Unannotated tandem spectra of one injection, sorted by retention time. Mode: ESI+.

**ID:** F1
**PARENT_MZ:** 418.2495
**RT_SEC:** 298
m/e;Abund
247.9281;1000
415.2455;892
415.7328;846
412.8205;785
287.9893;769
383.2570;692
378.9998;677
359.9898;662
171.1342;615
395.0906;615
322.9149;600
270.9744;584
327.0612;584
377.2704;584
226.9358;569
175.8672;554
408.2531;523
138.9681;492
165.1414;477
297.1024;477
277.1701;462
323.9597;462
133.1089;431
416.1217;431
376.1891;369
336.2827;354
275.1598;262

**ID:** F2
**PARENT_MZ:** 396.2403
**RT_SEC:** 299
m/e;Abund
232.9395;1000
372.1251;982
171.1375;895
394.2210;895
333.9916;807
374.0273;772
254.2492;737
172.1404;719
333.0760;666
374.1005;666
313.2139;632
265.0691;579
354.1961;509
327.0396;456
334.0971;193
384.9337;140

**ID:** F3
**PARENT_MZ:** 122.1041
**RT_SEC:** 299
m/e;Abund
120.0168;1000
120.0757;706
107.0758;603
106.0662;574

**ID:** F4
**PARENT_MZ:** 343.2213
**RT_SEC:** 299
m/e;Abund
240.2326;1000
241.2384;138
254.2494;59

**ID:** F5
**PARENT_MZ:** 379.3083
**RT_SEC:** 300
m/e;Abund
365.2470;1000
254.2558;862
171.1357;793
295.2126;776
341.2008;776
377.1432;776
168.0021;724
221.1822;724
321.2978;689
341.2376;689
308.9680;638
215.9816;620
280.9893;534
276.2205;207

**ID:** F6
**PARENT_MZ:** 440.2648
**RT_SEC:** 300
m/e;Abund
171.1344;1000
320.3140;1000
438.7523;986
437.7527;876
217.8776;712
376.1547;644
177.1176;603
354.9265;603
438.2419;603
320.2842;589
340.3084;548
188.9162;479
169.9625;466
370.8944;452
399.1112;452
423.3573;452
378.2143;438
403.1119;425
394.8774;411
367.0344;397
354.8594;383
268.8011;274
428.8361;233
274.0917;68

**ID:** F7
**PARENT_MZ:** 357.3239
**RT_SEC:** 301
m/e;Abund
254.2482;1000
255.2517;237
256.2523;49

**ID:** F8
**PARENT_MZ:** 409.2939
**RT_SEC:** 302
m/e;Abund
171.1383;1000
330.9302;188
349.8886;184
133.0862;181
323.2264;174
149.0157;152
294.8744;152
294.9222;149
307.2639;142
172.1418;121
227.8752;121
370.9673;117
407.2451;103
341.2378;92
357.2398;85
381.0211;78
372.1447;74
323.9243;67
371.1628;67
171.8953;57

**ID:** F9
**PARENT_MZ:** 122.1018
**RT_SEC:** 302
m/e;Abund
107.0753;1000
106.0683;667
120.0846;185

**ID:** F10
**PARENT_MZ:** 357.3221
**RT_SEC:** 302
m/e;Abund
254.2502;1000
113.1391;214
296.0577;199
354.6947;182
259.1106;174
120.8926;160
202.0896;160
256.2617;160
348.9997;160
340.8630;153
255.2502;142
355.2720;142
301.2116;139
262.9842;135
317.2449;114
297.0170;93
339.2267;89
119.1098;71
252.0652;57

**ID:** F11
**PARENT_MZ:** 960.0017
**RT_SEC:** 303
m/e;Abund
315.9917;1000
168.1028;897
386.9511;862
693.2243;862
820.6774;828
569.1823;810
393.8266;741
898.7003;724
640.8563;655
934.2844;655
443.7888;638
714.2676;621
262.2136;586
348.9067;586
158.0876;569
221.1380;569
411.9483;552
594.7781;552
436.9831;534
842.4044;534
866.8914;534
366.2841;517
672.8982;517
729.0245;517
791.9611;517
365.2643;448
803.0468;431
841.4922;431
609.8368;414
695.9406;414
409.9881;276
499.1535;259
421.2478;224
952.7347;224
412.9059;207
411.3912;172

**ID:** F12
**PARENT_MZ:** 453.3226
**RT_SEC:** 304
m/e;Abund
171.1385;1000
390.9140;242
212.9195;229
262.0331;221
215.1637;195
222.1420;177
303.2245;177
414.2654;169
177.1044;165
327.2018;143
361.9559;139
413.2576;134
403.1200;91
402.3893;82
193.9261;48

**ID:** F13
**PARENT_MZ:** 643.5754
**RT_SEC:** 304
m/e;Abund
610.4977;1000
626.5253;949
591.5050;551
581.5084;483
609.8416;483
641.6018;432
611.4985;398
289.0068;373
548.4647;365
337.3127;347
608.9182;347
171.1422;339
571.9623;339
627.5278;331
365.2680;322
257.0425;313
317.2555;313
372.8205;305
609.5082;305
449.2374;288
327.2090;254
388.9456;254
421.9667;254
568.8973;246
626.2372;220
637.4156;212
567.7068;203
629.1542;203
490.8799;186
498.9312;186
628.5206;178
366.0746;169
385.9145;169
626.0440;169
629.8731;153
398.9364;144

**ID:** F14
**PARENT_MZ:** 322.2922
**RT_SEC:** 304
m/e;Abund
313.7637;1000
305.2688;716
282.7374;465
171.1396;445
283.2484;387
265.0823;342
291.7734;335
314.2600;310
308.0385;290
277.2532;284
279.8965;284
310.0952;284
161.0911;271
320.2535;271
289.2842;258
202.9106;245
201.0021;232
262.9293;200
285.2813;200
245.2135;194
314.3562;155

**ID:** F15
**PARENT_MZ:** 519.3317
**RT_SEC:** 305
m/e;Abund
517.3206;1000
517.2876;875
131.1240;805
219.0569;805
498.4913;764
312.9749;750
374.9553;736
308.9961;667
375.2138;639
442.5322;611
171.1162;597
225.0009;597
435.2504;597
461.9391;597
489.4797;597
390.9809;555
368.6792;527
476.8969;527
503.3049;527
344.9377;500
477.9054;500
377.1935;486
514.7695;486
328.9280;458
460.9305;458
408.9935;444
167.1367;430
484.4783;403
266.9157;389
353.0030;389
516.4592;333
278.1019;319
508.4063;264
515.9349;250
504.3767;222

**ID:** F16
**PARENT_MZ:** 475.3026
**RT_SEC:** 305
m/e;Abund
202.0585;1000
402.2695;965
436.0186;930
408.9412;807
470.7859;737
473.2626;720
199.1728;702
299.1432;649
321.2156;632
374.2587;614
374.7977;614
304.9767;596
365.2713;579
392.9386;579
430.9648;579
372.2675;474
374.1009;246

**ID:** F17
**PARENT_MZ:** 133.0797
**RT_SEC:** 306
m/e;Abund
133.0760;1000
113.9638;243
105.0707;129
117.0537;126
118.0525;112
103.0230;95
92.0472;76
115.9627;69
131.1628;21

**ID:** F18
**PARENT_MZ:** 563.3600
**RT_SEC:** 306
m/e;Abund
501.4899;1000
502.2253;982
442.8964;928
479.8239;928
115.0369;893
426.0473;893
435.8608;875
561.3265;786
498.5002;768
487.8870;732
489.4792;714
439.9369;679
553.5179;661
560.4534;661
326.7917;643
454.1086;643
503.2112;643
323.2550;607
560.1802;607
452.9603;589
547.3563;589
450.9807;571
430.9483;554
521.4631;554
179.0745;518
557.4852;500
389.9587;464
519.0443;464
458.8526;446
556.0345;429
561.3784;411
559.0317;393
460.8835;357
462.9018;357

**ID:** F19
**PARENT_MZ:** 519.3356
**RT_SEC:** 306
m/e;Abund
498.4914;1000
337.3055;779
480.9943;720
145.0974;706
389.0085;662
260.8911;617
461.8365;617
415.3676;603
288.8309;544
315.9527;544
471.9782;529
517.2327;515
477.0143;500
259.9311;470
452.8248;441
416.2115;382
381.9459;353
517.3031;323
383.9199;250
452.5158;132
192.0052;88

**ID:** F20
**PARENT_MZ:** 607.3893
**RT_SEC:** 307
m/e;Abund
603.9061;1000
419.2532;757
289.9140;649
386.1608;622
328.9461;608
552.8675;608
145.0160;595
461.2381;568
454.8381;554
303.9318;541
470.0955;541
566.8776;527
477.1278;514
501.8649;446
604.4244;432
467.9109;405
585.0986;392
605.3553;392
360.8288;365
515.9711;324
399.8748;284
148.1184;216
605.7802;203
548.8935;135
484.4279;68

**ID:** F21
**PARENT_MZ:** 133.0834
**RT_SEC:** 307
m/e;Abund
109.1102;1000
131.1195;916
118.0542;900
115.0838;850
91.0572;800
128.9618;800
131.0671;750
115.1457;700
114.0998;666
113.9426;616
117.0451;533
104.0514;333

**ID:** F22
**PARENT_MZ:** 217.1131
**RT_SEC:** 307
m/e;Abund
178.0111;1000
182.9129;960
215.1200;800
215.0266;700
89.9594;600
215.0529;560
112.9952;380

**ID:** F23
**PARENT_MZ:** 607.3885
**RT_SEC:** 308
m/e;Abund
232.1268;1000
542.3548;881
469.0955;847
410.8226;830
579.5391;813
548.9498;796
322.9905;763
521.1909;729
503.1401;661
331.1331;644
568.9547;644
323.2588;576
477.8231;576
445.1397;559
604.1656;525
605.3497;525
226.9841;508
264.8558;458
512.1685;441
536.9564;441
519.7112;407
489.0746;390
562.1271;305
605.0560;254
83.9473;85
206.1674;85
220.8571;85

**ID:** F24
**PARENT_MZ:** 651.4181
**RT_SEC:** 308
m/e;Abund
534.8882;1000
276.8692;949
620.0601;881
649.3260;881
300.1974;864
610.8546;661
587.1365;644
591.3576;644
604.2096;644
414.2697;627
589.1679;627
385.2740;593
396.8293;593
562.9623;593
581.0057;593
604.1265;593
336.1775;559
649.3720;559
540.9147;525
567.9917;491
342.1721;474
379.1903;474
612.8182;458
648.0642;322
395.3326;271
644.8267;203
373.9934;85

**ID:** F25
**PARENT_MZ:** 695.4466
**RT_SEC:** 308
m/e;Abund
135.0004;1000
517.5951;878
418.2275;671
356.9167;622
676.0556;622
442.9888;585
414.7842;549
673.2701;537
239.9149;512
286.9070;500
366.2804;488
326.9178;476
230.8977;463
463.2104;463
173.0765;439
579.1991;427
614.4348;427
371.8648;415
692.4495;415
638.2452;390
600.0695;378
575.3700;366
150.0059;354
479.2289;341
430.9197;329
576.3822;329
331.1729;305
436.8960;280
676.8474;244
605.8589;232
621.9739;232
107.9640;159
604.4590;159
630.5928;159
523.2687;110
386.9473;73

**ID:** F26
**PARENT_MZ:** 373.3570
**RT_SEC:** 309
m/e;Abund
268.2572;1000
269.2647;329
286.0213;306
327.0185;300
371.1936;254
319.2220;237
331.2055;197
358.1506;197
371.1545;197
303.2594;185
249.0011;162
306.0237;162
331.9047;81

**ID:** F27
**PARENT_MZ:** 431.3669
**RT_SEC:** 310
m/e;Abund
268.2647;1000
269.2721;749
295.1068;374
312.8554;345
276.8725;339
268.2899;304
309.1887;269
374.1896;269
145.8871;246
259.1043;246
389.9196;228
429.3722;228
429.0466;222
346.1880;216
429.2980;216
289.1998;205
232.9976;199
354.2266;199
372.9780;199
414.3831;187
201.9229;175
261.1002;140
383.2264;123
310.9088;117
377.0856;105
271.0502;94
269.3365;70
268.8861;64

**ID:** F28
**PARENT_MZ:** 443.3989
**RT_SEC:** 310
m/e;Abund
340.3249;1000
341.3287;383
196.1797;294
320.3072;280
294.2769;243
98.0579;238
400.0183;238
315.0058;229
401.2608;201
161.9940;196
369.8188;196
441.3761;196
238.2137;187
268.2600;187
322.3068;182
347.0548;182
372.1641;182
125.0938;173
441.3111;173
381.0950;168
323.3124;164
338.3107;150
404.8678;150
332.9604;145
441.2443;135
386.9669;131
237.9650;98
383.2927;89
109.0978;79
328.1601;51

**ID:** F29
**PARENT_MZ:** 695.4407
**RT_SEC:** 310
m/e;Abund
102.0680;1000
133.0885;851
373.8702;806
285.9641;746
473.0034;716
541.8313;702
686.5928;702
250.9294;657
383.2070;657
621.8002;657
679.1993;642
551.8203;627
366.2728;582
644.1296;552
673.8690;552
601.9619;523
649.1739;507
547.8408;493
683.9313;477
692.4547;477
606.7847;463
224.8907;448
620.0649;433
608.2805;418
649.0928;418
658.1521;418
646.9908;403
691.4185;403
693.4236;403
381.0872;388
593.8083;373
660.3743;299
652.3004;284

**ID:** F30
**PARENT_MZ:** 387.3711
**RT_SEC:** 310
m/e;Abund
268.2626;1000
385.1569;293
385.1959;282
323.0799;276
360.2434;276
286.9339;271
342.8828;271
368.2253;243
341.8998;232
252.9790;227
299.0402;227
221.1499;221
317.1139;215
385.2818;199
264.1051;182
326.8962;144
269.2745;110
321.1980;94

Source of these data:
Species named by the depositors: Homo sapiens
Instrument: maXis
Project: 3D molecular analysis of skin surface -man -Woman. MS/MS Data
